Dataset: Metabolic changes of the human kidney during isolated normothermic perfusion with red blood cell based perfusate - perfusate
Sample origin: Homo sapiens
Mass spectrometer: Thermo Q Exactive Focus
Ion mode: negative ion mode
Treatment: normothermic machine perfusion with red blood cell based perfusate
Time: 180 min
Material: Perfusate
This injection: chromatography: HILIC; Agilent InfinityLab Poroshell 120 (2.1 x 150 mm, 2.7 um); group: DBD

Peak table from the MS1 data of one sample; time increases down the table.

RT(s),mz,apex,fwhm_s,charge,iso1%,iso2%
884,292.836,3.3e4,4,-,-,-
885,276.887,7.8e4,42,-,-,-
885,387.997,5.1e4,8,-,-,-
885,196.903,4.9e4,2,-,-,-
886,125.900,3.9e4,5,-,-,-
887,78.958,2.1e5,7,-,-,-
887,76.970,5.7e4,3,-,-,-
887,174.893,1.8e5,2,-,-,-
888,115.007,2.3e5,20,-,-,-
888,272.887,2.2e5,227,-,-,-
888,118.999,4.9e4,4,-,-,-
888,76.970,4.7e4,2,-,-,-
889,174.894,2.0e5,7,-,-,-
889,78.958,2.3e5,4,-,-,-
889,148.973,3.2e4,29,-,-,-
890,119.071,3.2e4,2,-,-,-
890,78.958,9.0e4,2,-,-,-
890,174.899,5.8e4,6,-,-,-
891,175.017,2.0e5,2,-,-,-
891,174.892,1.2e5,2,-,-,-
891,125.900,3.5e4,8,-,-,-
892,76.970,5.9e4,5,-,-,-
893,196.903,4.1e4,11,-,-,-
893,199.957,2.8e4,54,-,-,-
893,92.034,2.3e5,55,-,-,-
893,149.108,2.9e4,6,-,-,-
894,76.979,3.0e4,3,-,-,-
894,174.906,3.6e4,11,-,-,-
895,175.017,2.0e5,1,-,-,-
896,175.019,1.9e5,6,-,-,-
896,119.070,4.8e4,2,-,-,-
897,174.899,5.9e4,6,-,-,-
900,136.991,6.2e4,142,-,-,-
900,119.070,4.8e4,2,-,-,-
900,125.900,3.3e4,7,-,-,-
900,156.893,3.0e4,29,-,-,-
901,191.055,3.7e4,7,-,-,-
901,125.900,3.9e4,4,-,-,-
902,175.017,1.9e5,5,-,-,-
903,96.977,7.8e4,25,-,-,-
904,78.958,2.1e5,11,-,-,-
904,196.903,4.2e4,14,-,-,-
904,115.007,2.1e5,10,-,-,-
904,140.986,7.1e4,7,-,-,-
904,85.029,5.6e4,24,-,-,-
905,175.020,1.6e5,1,-,-,-
905,119.070,5.0e4,2,-,-,-
905,125.899,3.3e4,4,-,-,-
905,174.907,3.9e4,2,-,-,-
905,113.024,3.0e4,37,-,-,-
907,175.020,1.6e5,4,-,-,-
907,78.959,2.1e5,4,-,-,-
908,78.958,1.9e5,5,-,-,-
908,174.893,1.8e5,2,-,-,-
908,76.970,5.8e4,7,-,-,-
910,125.900,4.2e4,5,-,-,-
910,156.895,3.1e4,30,-,-,-
910,174.899,5.1e4,8,-,-,-
911,158.127,3.2e4,10,-,-,-
911,96.977,8.5e4,13,-,-,-
911,111.008,5.9e4,39,-,-,-
911,174.907,3.8e4,3,-,-,-
911,175.005,3.3e4,11,-,-,-
912,78.958,1.9e5,4,-,-,-
912,76.970,5.8e4,5,-,-,-
912,125.900,4.2e4,4,-,-,-
913,174.894,1.9e5,8,-,-,-
913,88.988,1.6e5,6,-,-,-
914,175.020,1.6e5,5,-,-,-
914,119.070,4.4e4,3,-,-,-
915,78.958,1.9e5,8,-,-,-
915,125.900,4.1e4,3,-,-,-
916,76.970,5.9e4,4,-,-,-
917,88.988,1.5e5,13,-,-,-
917,118.999,5.3e4,10,-,-,-
918,115.007,2.0e5,6,-,-,-
918,174.899,5.1e4,10,-,-,-
918,78.958,1.9e5,9,-,-,-
919,196.903,4.4e4,12,-,-,-
919,175.006,3.8e4,7,-,-,-
919,224.095,6.5e4,386,-,-,-
920,125.900,3.3e4,7,-,-,-
922,78.959,1.8e5,6,-,-,-
923,115.007,2.0e5,4,-,-,-
923,85.029,4.6e4,14,-,-,-
923,125.900,3.1e4,1,-,-,-
924,583.974,5.8e4,94,-,-,-
924,88.012,3.0e4,43,-,-,-
925,88.040,5.6e4,194,-,-,-
925,174.907,3.9e4,3,-,-,-
925,125.900,3.3e4,3,-,-,-
925,76.970,6.8e4,10,-,-,-
926,96.977,8.6e4,25,-,-,-
927,78.958,1.9e5,6,-,-,-
928,115.007,2.1e5,10,-,-,-
929,140.986,8.1e4,52,-,-,-
929,98.967,4.5e4,24,-,-,-
929,145.050,3.1e4,41,-,-,-
929,92.034,2.3e5,44,-,-,-
929,125.900,3.1e4,5,-,-,-
930,174.907,3.3e4,12,-,-,-
930,228.009,2.8e4,9,-,-,-
933,78.958,1.8e5,5,-,-,-
933,294.831,9.5e4,5,1,31,-
933,214.859,4.8e4,4,-,-,-
933,217.853,8.8e4,4,-,-,-
935,125.900,4.3e4,6,-,-,-
936,174.893,1.5e5,8,-,-,-
936,90.027,4.2e4,287,-,-,-
937,130.060,3.3e4,11,-,-,-
938,78.958,1.8e5,6,-,-,-
938,125.900,4.5e4,4,-,-,-
938,103.003,5.5e4,193,-,-,-
939,76.970,6.0e4,9,-,-,-
939,130.060,2.9e4,4,-,-,-
939,115.007,2.1e5,6,-,-,-
940,78.958,2.0e5,7,-,-,-
940,196.903,5.9e4,22,-,-,-
940,174.899,6.0e4,10,-,-,-
941,76.970,6.0e4,3,-,-,-
941,159.077,3.0e4,5,-,-,-
943,174.893,1.6e5,8,-,-,-
943,175.016,1.7e5,14,-,-,-
944,78.958,2.0e5,4,-,-,-
945,130.060,3.2e4,4,-,-,-
946,174.895,1.7e5,20,-,-,-
946,76.970,6.9e4,28,-,-,-
946,119.001,5.4e4,17,-,-,-
947,174.907,3.3e4,14,-,-,-
947,175.019,1.7e5,1,-,-,-
947,109.029,2.9e4,86,-,-,-
949,78.958,1.8e5,9,-,-,-
949,156.894,3.0e4,27,-,-,-
950,96.977,8.1e4,7,-,-,-
951,125.900,4.0e4,13,-,-,-
952,130.060,3.1e4,12,-,-,-
952,115.007,2.2e5,22,-,-,-
953,234.975,1.7e5,30,-,-,-
953,292.892,1.2e5,62,-,-,-
953,236.971,7.5e4,10,-,-,-
953,271.940,3.2e4,2,-,-,-
953,214.859,2.3e5,3,-,-,-
953,158.939,2.2e5,22,1,9,-
953,180.900,1.8e5,62,1,12,-
953,196.895,1.3e5,283,-,-,-
953,218.852,1.3e5,3,-,-,-
953,291.895,1.2e5,39,-,-,-
953,292.836,4.6e4,5,-,-,-
953,226.860,2.8e4,24,-,-,-
953,276.879,1.2e5,258,1,7,-
954,78.958,1.8e5,7,-,-,-
956,85.029,5.3e4,223,-,-,-
957,174.899,5.3e4,16,-,-,-
958,119.070,5.4e4,11,-,-,-
959,78.958,1.7e5,9,-,-,-
959,130.060,3.1e4,9,-,-,-
960,173.104,9.7e4,26,-,-,-
960,131.082,1.5e5,30,-,-,-
961,183.130,1.6e5,24,-,-,-
962,140.120,5.5e4,24,-,-,-
962,174.899,3.8e4,5,-,-,-
964,115.007,1.9e5,2,-,-,-
964,78.958,1.6e5,10,-,-,-
964,125.900,3.8e4,11,-,-,-
966,140.986,8.9e4,31,-,-,-
966,115.007,1.8e5,1,-,-,-
967,78.958,1.7e5,6,-,-,-
967,130.060,3.6e4,8,-,-,-
968,174.893,1.5e5,18,-,-,-
968,174.899,4.6e4,11,-,-,-
968,174.907,3.5e4,22,-,-,-
968,156.895,3.2e4,4,-,-,-
969,113.024,3.3e4,19,-,-,-
969,125.900,3.5e4,5,-,-,-
970,78.958,1.6e5,5,-,-,-
972,76.970,7.0e4,3,-,-,-
972,175.019,1.6e5,4,-,-,-
974,111.008,6.9e4,226,-,-,-
975,146.101,6.9e4,34,-,-,-
976,175.017,1.6e5,5,-,-,-
976,119.069,5.8e4,15,-,-,-
976,125.900,3.9e4,7,-,-,-
976,78.958,1.6e5,3,-,-,-
976,115.007,2.0e5,20,-,-,-
976,76.970,6.2e4,3,-,-,-
976,168.988,3.4e4,18,-,-,-
977,78.958,2.0e5,8,-,-,-
978,76.970,6.6e4,5,-,-,-
978,118.999,5.1e4,14,-,-,-
978,156.894,2.8e4,12,-,-,-
979,174.892,1.2e5,1,-,-,-
979,130.060,3.3e4,8,-,-,-
980,175.019,1.6e5,5,-,-,-
981,174.899,7.0e4,7,-,-,-
982,125.900,3.6e4,10,-,-,-
982,130.060,3.0e4,2,-,-,-
983,78.958,1.6e5,4,-,-,-
983,119.069,5.3e4,9,-,-,-
985,76.970,6.9e4,5,-,-,-
985,174.893,1.4e5,8,-,-,-
